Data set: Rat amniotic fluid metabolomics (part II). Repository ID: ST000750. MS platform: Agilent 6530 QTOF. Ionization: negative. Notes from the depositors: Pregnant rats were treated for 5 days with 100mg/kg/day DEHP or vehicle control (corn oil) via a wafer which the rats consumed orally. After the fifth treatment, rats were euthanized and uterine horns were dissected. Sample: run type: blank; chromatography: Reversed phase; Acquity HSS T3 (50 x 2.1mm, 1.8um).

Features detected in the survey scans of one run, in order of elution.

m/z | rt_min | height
313.238 | 20.26 | 6.1e3
281.140 | 20.26 | 6.1e3
349.127 | 20.26 | 2.4e3
447.261 | 20.26 | 2.1e3
351.210 | 20.26 | 1.7e3
350.210 | 20.27 | 7.3e3
582.340 | 20.27 | 1.8e3
307.191 | 20.28 | 2.0e3
215.867 | 20.28 | 1.4e3
271.193 | 20.30 | 1.5e3
481.283 | 20.32 | 3.1e3
334.902 | 20.33 | 6.4e3
332.905 | 20.33 | 5.4e3
290.912 | 20.33 | 3.2e3
604.322 | 20.33 | 1.5e3
288.916 | 20.34 | 2.6e3
160.842 | 20.34 | 2.1e3
292.909 | 20.34 | 1.8e3
503.322 | 20.35 | 1.7e3
646.253 | 20.35 | 4.0e3
568.238 | 20.35 | 1.9e3
574.250 | 20.35 | 1.6e3
506.266 | 20.36 | 9.1e3
548.232 | 20.36 | 8.8e3
578.265 | 20.36 | 8.6e3
484.284 | 20.36 | 6.9e3
919.603 | 20.36 | 6.2e3
584.282 | 20.36 | 5.3e3
508.261 | 20.36 | 3.6e3
134.893 | 20.36 | 3.3e3
714.241 | 20.36 | 1.6e3
547.227 | 20.36 | 1.6e3
102.951 | 20.36 | 1.5e3
162.839 | 20.37 | 1.9e3
568.244 | 20.37 | 1.7e3
652.269 | 20.37 | 1.5e3
495.264 | 20.38 | 1.5e3
136.891 | 20.39 | 1.4e3
585.324 | 20.40 | 3.5e3
233.860 | 20.40 | 1.4e3
